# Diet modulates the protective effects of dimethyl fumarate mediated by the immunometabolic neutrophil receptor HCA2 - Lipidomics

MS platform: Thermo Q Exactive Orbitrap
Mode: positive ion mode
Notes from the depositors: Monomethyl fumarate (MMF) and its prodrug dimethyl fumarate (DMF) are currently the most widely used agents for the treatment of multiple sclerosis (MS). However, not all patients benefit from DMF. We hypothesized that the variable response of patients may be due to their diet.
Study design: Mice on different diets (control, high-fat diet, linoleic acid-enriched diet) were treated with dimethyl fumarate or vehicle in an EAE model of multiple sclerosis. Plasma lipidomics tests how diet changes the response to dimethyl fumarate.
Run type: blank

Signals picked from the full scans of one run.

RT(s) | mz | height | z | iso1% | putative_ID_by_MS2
1270 | 2102.057 | 9.8e4 | 1 | 68 |
1270 | 567.478 | 6.4e4 | - | - |
1270 | 845.698 | 6.0e4 | - | - |
1270 | 824.516 | 5.9e4 | - | - |
1272 | 689.701 | 1.6e5 | - | - |
1272 | 565.518 | 1.2e5 | - | - |
1272 | 928.834 | 1.0e5 | 1 | 70 |
1272 | 2139.572 | 9.8e4 | 1 | 76 |
1272 | 662.672 | 9.1e4 | - | - |
1272 | 2178.580 | 8.6e4 | - | - |
1272 | 933.787 | 7.3e4 | - | - |
1272 | 955.834 | 6.1e4 | - | - |
1272 | 665.461 | 5.4e4 | - | - |
1272 | 689.676 | 5.0e4 | - | - |
1272 | 486.918 | 3.9e4 | - | - |
1272 | 549.522 | 3.8e4 | - | - |
1272 | 340.158 | 3.6e4 | - | - |
1273 | 2215.086 | 7.9e4 | - | - |
1273 | 2213.588 | 7.0e4 | 1 | 154 |
1274 | 2684.709 | 1.4e5 | 1 | 140 |
1274 | 2251.598 | 7.2e4 | - | - |
1274 | 2250.101 | 6.4e4 | 1 | 142 |
1274 | 1351.872 | 4.2e4 | 2 | 120 |
1274 | 407.142 | 3.7e4 | - | - |
1274 | 916.793 | 3.5e4 | - | - |
1276 | 838.785 | 6.6e5 | 1 | 61 | TG 49:0, C52H100O6 [M+NH4]+
1276 | 869.756 | 3.0e5 | 1 | 59 |
1276 | 695.574 | 1.3e5 | 1 | 57 |
1276 | 895.773 | 1.2e5 | 1 | 78 |
1276 | 2288.106 | 5.6e4 | 2 | 159 |
1276 | 566.521 | 4.5e4 | - | - |
1276 | 690.619 | 4.5e4 | - | - |
1276 | 918.811 | 4.3e4 | - | - |
1277 | 843.740 | 4.6e5 | 1 | 57 |
1277 | 864.801 | 4.6e5 | 1 | 58 |
1277 | 890.817 | 1.8e5 | 1 | 65 |
1277 | 2758.731 | 1.0e5 | 1 | 118 |
1277 | 1388.884 | 6.5e4 | 2 | 115 |
1277 | 2325.618 | 6.1e4 | - | - |
1277 | 2699.760 | 5.7e4 | 1 | 135 |
